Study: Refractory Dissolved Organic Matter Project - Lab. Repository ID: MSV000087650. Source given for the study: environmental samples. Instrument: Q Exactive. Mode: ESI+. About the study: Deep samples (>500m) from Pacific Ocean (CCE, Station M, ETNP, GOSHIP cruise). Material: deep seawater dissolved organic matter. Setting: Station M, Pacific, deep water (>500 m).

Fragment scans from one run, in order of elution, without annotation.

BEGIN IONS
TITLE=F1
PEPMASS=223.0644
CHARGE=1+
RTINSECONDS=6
223.062 100
205.123 14
207.032 13
177.090 12
117.909 9
141.885 8
152.803 8
68.991 8
193.071 8
END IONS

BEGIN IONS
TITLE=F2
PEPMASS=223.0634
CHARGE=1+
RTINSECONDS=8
223.061 100
64.009 8
163.074 8
167.012 6
189.069 6
102.868 6
100.089 6
82.112 6
133.822 6
163.150 6
117.938 6
56.075 5
END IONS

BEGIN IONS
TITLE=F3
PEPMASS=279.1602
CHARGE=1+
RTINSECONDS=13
149.023 100
167.033 31
279.160 28
120.118 15
128.062 15
200.939 14
259.202 14
78.094 13
262.793 13
109.065 13
230.142 13
68.925 13
127.985 13
146.161 12
63.061 12
56.947 12
END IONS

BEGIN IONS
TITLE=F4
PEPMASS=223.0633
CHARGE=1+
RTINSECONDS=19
223.062 100
163.075 11
92.041 5
50.040 5
56.040 5
53.013 5
END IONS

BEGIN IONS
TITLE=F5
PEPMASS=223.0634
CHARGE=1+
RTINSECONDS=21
223.062 100
64.000 8
124.159 7
63.991 7
119.863 7
104.073 7
195.115 6
END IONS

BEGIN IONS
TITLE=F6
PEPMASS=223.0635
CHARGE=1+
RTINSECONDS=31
223.062 100
139.061 9
181.051 6
149.937 6
128.848 6
94.996 6
60.002 5
143.862 5
87.010 5
98.968 5
205.123 5
175.013 5
113.950 5
END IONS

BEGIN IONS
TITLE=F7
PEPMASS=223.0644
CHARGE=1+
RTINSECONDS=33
223.062 100
195.116 9
138.846 6
163.074 6
195.080 5
124.958 5
182.844 5
86.015 5
100.906 5
86.112 5
55.912 4
END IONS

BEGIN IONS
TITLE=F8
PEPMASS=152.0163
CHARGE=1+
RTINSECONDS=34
107.960 100
152.016 76
129.020 61
147.030 22
125.970 11
128.019 10
101.025 7
62.023 7
115.077 7
END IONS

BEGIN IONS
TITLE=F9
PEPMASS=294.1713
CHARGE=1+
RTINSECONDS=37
294.172 100
262.127 2
244.117 1
276.143 1
END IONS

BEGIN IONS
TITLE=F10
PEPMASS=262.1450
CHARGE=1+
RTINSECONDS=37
262.143 100
262.179 51
262.105 13
261.162 4
261.126 3
262.068 3
261.196 1
261.070 1
END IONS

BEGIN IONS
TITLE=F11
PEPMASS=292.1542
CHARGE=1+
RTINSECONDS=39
292.154 100
292.189 63
292.117 19
292.224 3
292.029 3
291.173 2
291.136 1
END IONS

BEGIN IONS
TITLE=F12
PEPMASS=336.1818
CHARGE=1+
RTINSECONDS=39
336.180 100
318.134 1
END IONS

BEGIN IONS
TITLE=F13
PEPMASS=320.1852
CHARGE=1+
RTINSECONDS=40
320.185 100
320.150 47
320.222 28
319.168 10
319.205 6
320.114 5
319.131 2
END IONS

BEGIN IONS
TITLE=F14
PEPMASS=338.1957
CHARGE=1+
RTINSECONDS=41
338.197 100
320.109 1
320.154 1
320.188 1
321.147 1
278.139 1
END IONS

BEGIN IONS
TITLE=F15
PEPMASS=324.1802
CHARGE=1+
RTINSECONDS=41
324.181 100
306.096 2
306.135 2
278.099 2
292.141 2
307.128 1
306.170 1
124.112 1
305.149 1
279.134 1
130.086 1
292.097 1
260.091 1
264.121 1
264.087 1
288.123 1
232.096 1
278.140 1
274.129 1
234.112 1
END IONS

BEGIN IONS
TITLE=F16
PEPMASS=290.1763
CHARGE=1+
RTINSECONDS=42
290.175 100
258.111 1
272.165 1
272.129 1
END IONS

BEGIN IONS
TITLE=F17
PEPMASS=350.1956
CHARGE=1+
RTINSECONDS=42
350.197 100
332.117 3
332.151 2
304.122 2
318.103 1
332.078 1
333.144 1
304.082 1
318.139 1
322.134 1
305.114 1
332.188 1
304.156 1
333.107 1
314.103 1
276.126 1
276.085 1
232.096 1
322.092 1
288.123 1
289.119 1
315.099 1
305.151 1
END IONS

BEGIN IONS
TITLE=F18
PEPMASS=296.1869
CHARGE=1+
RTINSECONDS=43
296.185 100
264.105 1
278.095 1
278.120 1
278.175 1
250.107 1
278.139 1
260.112 1
232.095 1
246.096 1
250.144 1
192.064 1
END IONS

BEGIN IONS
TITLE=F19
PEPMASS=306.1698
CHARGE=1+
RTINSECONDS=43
306.172 100
288.127 2
260.094 1
288.090 1
130.086 1
END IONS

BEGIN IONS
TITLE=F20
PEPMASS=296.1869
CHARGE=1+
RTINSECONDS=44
296.188 100
278.103 2
250.109 1
264.107 1
278.068 1
279.099 1
183.927 1
232.098 1
250.144 1
246.097 1
264.086 1
END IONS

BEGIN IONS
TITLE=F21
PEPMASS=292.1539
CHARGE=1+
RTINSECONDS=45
292.156 100
274.106 1
130.085 1
274.145 1
218.081 1
186.207 1
275.101 1
246.112 1
99.066 1
100.132 1
64.085 1
69.895 1
172.196 1
128.042 1
102.055 1
68.074 1
END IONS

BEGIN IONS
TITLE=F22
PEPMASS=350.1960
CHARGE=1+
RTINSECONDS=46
350.197 100
332.112 5
332.080 5
333.108 3
332.153 3
333.147 2
318.138 2
304.124 2
305.114 2
290.102 1
276.125 1
203.926 1
112.990 1
304.085 1
119.887 1
305.147 1
197.973 1
158.868 1
118.035 1
85.899 1
128.070 1
81.931 1
166.988 1
END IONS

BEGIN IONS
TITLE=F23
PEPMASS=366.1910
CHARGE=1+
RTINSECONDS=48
366.193 100
348.113 14
320.123 6
334.185 5
348.150 5
321.108 5
120.860 3
182.846 3
141.111 3
337.289 3
77.982 3
64.061 3
65.978 3
66.989 3
54.042 3
END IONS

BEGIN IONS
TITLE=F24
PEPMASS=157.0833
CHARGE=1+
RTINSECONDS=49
157.083 100
142.077 6
97.028 4
139.076 4
125.023 4
129.069 3
147.023 3
146.994 2
66.966 2
133.007 2
118.963 2
63.076 2
126.956 2
END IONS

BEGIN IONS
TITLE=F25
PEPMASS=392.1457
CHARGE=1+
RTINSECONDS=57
375.122 100
347.126 59
361.106 31
375.155 31
333.110 29
375.081 24
329.111 23
331.129 21
349.141 20
347.086 20
357.109 19
315.097 18
365.138 18
376.106 17
319.093 15
361.142 13
349.101 13
301.116 13
348.108 13
365.099 11
332.118 10
331.091 10
258.114 9
303.137 9
333.147 9
349.179 9
114.927 8
376.143 8
END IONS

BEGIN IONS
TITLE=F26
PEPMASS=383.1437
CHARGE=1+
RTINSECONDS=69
383.146 100
365.135 25
365.096 23
337.103 17
347.124 12
337.140 11
319.092 10
351.119 9
347.085 8
323.123 7
319.129 6
305.113 6
366.122 6
323.087 6
333.109 5
320.116 5
321.143 4
292.120 4
338.128 4
293.113 4
321.108 4
140.069 4
365.171 3
339.160 3
355.119 3
377.222 3
338.087 3
339.122 3
END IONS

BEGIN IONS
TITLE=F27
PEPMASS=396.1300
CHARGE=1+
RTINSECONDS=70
379.113 100
351.119 47
379.152 44
361.101 41
333.109 35
337.102 33
319.091 26
307.129 23
323.123 20
365.136 20
334.094 20
305.108 19
361.140 18
365.097 18
380.097 17
352.106 17
337.141 15
351.157 15
289.115 15
290.104 15
293.113 14
380.135 14
343.095 13
362.124 13
335.123 13
347.123 12
245.081 12
259.095 12
END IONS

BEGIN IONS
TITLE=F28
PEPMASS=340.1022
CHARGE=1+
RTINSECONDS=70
323.125 100
323.089 69
295.127 45
324.108 41
295.096 36
305.112 34
281.111 32
323.165 26
277.119 24
296.113 24
263.103 21
267.098 21
251.103 20
278.103 19
309.110 19
306.099 17
208.096 15
234.110 14
236.092 14
206.082 14
233.091 13
305.082 13
262.106 12
225.913 12
203.083 11
186.053 9
267.137 9
279.099 9
END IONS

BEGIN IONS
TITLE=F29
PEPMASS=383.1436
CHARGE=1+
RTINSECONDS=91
383.148 100
365.136 36
365.098 20
337.105 15
337.141 12
351.119 11
319.130 11
347.125 10
347.087 8
319.091 8
323.125 7
323.088 7
305.114 7
366.121 6
333.109 6
293.113 5
348.109 5
309.110 5
338.126 4
291.096 4
366.083 4
321.111 4
320.114 4
305.074 4
275.101 4
339.201 3
244.095 3
301.075 3
END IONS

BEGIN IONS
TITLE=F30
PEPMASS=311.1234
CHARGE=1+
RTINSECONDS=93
311.125 100
293.113 22
265.118 12
294.096 6
293.150 6
266.101 5
251.102 5
275.102 5
279.097 4
293.079 3
248.090 3
250.107 3
249.122 3
267.132 3
247.107 2
265.085 2
222.111 2
279.134 2
252.084 2
237.088 2
276.084 2
265.155 2
182.080 2
221.127 2
156.065 2
204.101 2
223.072 2
206.081 1
END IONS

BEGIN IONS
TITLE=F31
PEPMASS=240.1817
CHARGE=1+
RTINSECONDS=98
195.122 100
212.107 97
222.150 84
222.076 83
222.113 66
133.086 62
212.072 61
194.118 57
89.060 54
223.107 51
181.228 32
152.024 31
180.101 30
208.060 29
57.976 29
94.868 29
137.161 29
114.856 28
181.995 28
153.027 27
END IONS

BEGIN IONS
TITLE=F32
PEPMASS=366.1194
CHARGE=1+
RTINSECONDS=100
349.106 100
349.135 97
321.108 69
321.145 32
303.097 23
331.093 22
335.126 21
350.125 21
307.097 21
305.113 20
307.130 19
331.125 19
277.119 17
303.132 16
322.093 16
293.109 16
304.115 15
332.114 15
350.087 14
339.119 13
335.088 13
322.132 13
323.162 12
278.102 12
304.083 12
260.092 10
259.106 10
276.087 10
END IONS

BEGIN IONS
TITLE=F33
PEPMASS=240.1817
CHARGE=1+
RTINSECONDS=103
212.107 100
222.150 82
212.070 68
194.118 65
195.123 63
222.077 62
222.113 53
152.070 48
89.060 41
133.086 30
185.031 30
223.076 29
198.244 29
END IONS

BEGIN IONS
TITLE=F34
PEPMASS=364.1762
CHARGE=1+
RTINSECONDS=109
347.123 100
364.179 53
319.127 35
347.161 29
347.085 27
333.108 25
329.111 23
305.113 22
348.106 21
319.090 20
301.116 17
337.140 16
320.111 14
321.144 14
303.132 13
333.145 11
304.117 11
337.102 9
330.097 8
275.138 8
302.104 8
232.095 7
323.124 7
275.100 7
277.117 7
301.077 7
258.111 7
291.096 7
END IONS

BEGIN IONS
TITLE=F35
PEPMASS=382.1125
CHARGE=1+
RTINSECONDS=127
365.135 100
351.117 49
337.140 42
365.096 34
323.124 32
347.123 27
319.128 26
333.108 24
365.171 23
305.113 23
337.103 23
309.108 21
366.117 20
338.120 19
320.112 18
277.122 15
348.104 15
306.097 13
347.084 11
291.096 10
292.117 10
323.087 10
319.090 9
339.155 9
304.117 9
355.123 9
265.119 9
278.100 9
END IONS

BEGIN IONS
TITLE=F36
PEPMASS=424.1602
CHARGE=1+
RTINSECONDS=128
407.146 100
407.098 55
393.130 54
365.134 53
379.153 52
379.110 47
361.139 39
389.136 35
375.119 32
347.123 32
361.100 29
333.107 26
351.119 25
365.096 23
389.089 22
363.154 22
347.085 20
362.125 20
335.123 19
393.091 19
408.130 18
380.135 17
407.183 17
375.080 17
381.165 15
343.126 15
329.107 14
319.089 14
END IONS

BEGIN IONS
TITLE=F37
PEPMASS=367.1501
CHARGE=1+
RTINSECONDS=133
367.153 100
349.141 22
349.104 11
335.126 9
321.109 7
321.139 7
307.130 5
331.130 5
307.093 4
335.089 4
350.126 4
349.179 4
305.151 4
322.126 4
317.114 4
303.135 3
293.114 3
277.119 3
289.120 3
304.116 3
303.097 3
331.093 2
305.115 2
275.102 2
350.089 2
289.082 2
339.161 2
339.124 2
END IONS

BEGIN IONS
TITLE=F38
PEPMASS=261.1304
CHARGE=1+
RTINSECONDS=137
261.128 100
233.129 2
233.097 2
243.112 1
215.104 1
243.076 1
201.089 1
217.097 1
216.101 1
173.096 1
215.069 1
218.117 1
190.085 1
190.122 1
229.096 1
201.054 1
187.074 1
219.076 1
150.054 1
244.096 1
217.134 1
219.113 1
END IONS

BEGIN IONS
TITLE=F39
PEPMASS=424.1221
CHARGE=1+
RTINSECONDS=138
407.146 100
365.134 91
393.132 52
347.123 50
379.153 49
361.139 37
375.120 34
407.106 32
389.135 28
351.118 23
333.107 23
379.112 20
361.102 20
365.098 19
393.091 19
407.195 18
329.112 17
408.134 16
389.097 14
362.126 14
347.087 14
363.153 14
319.128 13
381.168 13
375.082 12
318.133 12
303.095 12
390.120 11
END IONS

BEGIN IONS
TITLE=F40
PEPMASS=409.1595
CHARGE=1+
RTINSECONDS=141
409.162 100
391.152 30
391.107 18
377.136 13
363.117 11
349.140 10
363.152 8
349.102 8
345.107 8
377.097 7
359.124 7
335.123 7
373.139 6
331.129 6
345.145 6
317.110 5
392.137 5
347.126 5
347.158 4
364.142 4
373.098 4
331.094 4
319.127 4
365.173 3
346.129 3
359.085 3
194.080 3
391.189 3
END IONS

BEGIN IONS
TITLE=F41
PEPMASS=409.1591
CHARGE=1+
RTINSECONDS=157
409.161 100
391.150 25
377.135 13
391.106 9
349.140 9
363.154 7
363.119 7
331.128 7
349.102 6
335.123 6
373.140 5
359.124 5
377.097 5
345.108 5
345.140 4
391.189 4
392.130 3
347.161 3
365.171 3
317.112 3
364.142 3
346.129 3
305.149 3
347.119 3
331.091 3
373.102 3
374.122 2
319.128 2
END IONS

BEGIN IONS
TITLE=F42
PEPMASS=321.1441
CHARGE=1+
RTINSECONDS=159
321.147 100
303.135 7
289.119 5
303.099 4
275.140 2
275.105 2
261.125 2
247.109 2
289.083 2
293.120 2
293.151 2
304.119 2
277.153 1
276.124 1
303.172 1
277.119 1
261.090 1
219.114 1
259.144 1
260.129 1
231.112 1
276.087 1
279.134 1
285.123 1
262.108 1
271.109 1
234.113 1
215.107 1
END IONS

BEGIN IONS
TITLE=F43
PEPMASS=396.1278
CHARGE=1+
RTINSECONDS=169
379.151 100
365.135 81
319.128 40
347.124 40
337.140 39
351.155 39
379.110 37
361.140 28
323.124 27
365.098 27
351.118 26
337.103 23
352.136 22
334.129 22
333.146 21
379.189 21
333.107 19
380.131 17
319.091 17
347.087 17
305.113 16
320.112 15
323.087 11
348.108 11
335.160 11
291.098 10
321.145 10
318.132 10
END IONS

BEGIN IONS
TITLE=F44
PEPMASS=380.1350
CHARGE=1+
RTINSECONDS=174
380.136 100
363.158 48
349.136 24
363.120 21
362.163 20
362.127 15
321.148 14
321.110 11
334.131 11
362.200 11
335.125 11
334.168 10
END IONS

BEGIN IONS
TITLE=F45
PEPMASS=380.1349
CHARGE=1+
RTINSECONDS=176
380.136 100
363.158 66
349.137 29
363.120 25
362.128 22
335.163 20
307.130 14
363.199 13
349.103 13
337.179 12
303.134 12
319.168 12
362.164 12
362.199 12
335.127 11
336.145 11
348.110 11
321.111 11
320.151 11
348.153 11
304.118 9
339.161 8
345.145 7
297.933 7
151.847 7
321.148 7
318.133 7
346.098 7
END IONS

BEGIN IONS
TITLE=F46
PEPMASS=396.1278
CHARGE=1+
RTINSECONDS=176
379.152 100
365.136 88
337.141 49
347.125 43
323.125 32
351.158 31
379.189 31
380.133 30
351.119 28
319.130 27
361.139 27
365.099 26
365.175 24
333.146 22
337.103 21
379.113 21
333.110 20
334.131 20
305.115 20
352.140 19
319.095 17
318.135 14
292.118 14
347.088 12
291.134 12
276.125 11
320.112 11
329.114 11
END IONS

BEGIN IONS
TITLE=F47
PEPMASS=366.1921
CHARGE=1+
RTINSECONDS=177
366.193 100
349.141 8
335.125 6
349.178 3
321.146 3
307.130 2
293.112 2
335.162 2
317.114 2
303.135 1
331.130 1
348.149 1
348.183 1
262.107 1
305.152 1
289.119 1
293.152 1
348.107 1
END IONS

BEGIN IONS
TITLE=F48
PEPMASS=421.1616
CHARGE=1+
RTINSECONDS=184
403.149 100
389.136 73
361.142 60
END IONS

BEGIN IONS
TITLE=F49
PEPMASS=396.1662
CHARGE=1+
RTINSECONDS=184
379.153 100
365.136 81
337.141 44
351.157 41
347.126 39
379.190 37
319.128 37
323.125 28
361.143 23
352.140 23
365.174 20
333.147 20
351.120 20
221.093 18
305.113 18
333.111 18
334.131 18
380.136 17
335.163 16
END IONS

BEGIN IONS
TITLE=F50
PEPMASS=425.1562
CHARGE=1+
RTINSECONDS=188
407.182 100
406.149 71
END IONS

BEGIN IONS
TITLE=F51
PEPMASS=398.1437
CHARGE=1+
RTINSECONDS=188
380.130 100
398.144 74
366.115 69
380.175 62
338.123 55
320.113 53
348.108 45
334.128 45
352.139 42
362.124 41
338.159 26
302.103 23
292.116 23
324.109 23
306.096 22
366.162 22
316.116 21
352.176 21
353.135 20
334.164 19
274.108 18
348.144 17
362.160 16
380.208 16
320.149 15
320.076 15
278.102 15
306.133 14
END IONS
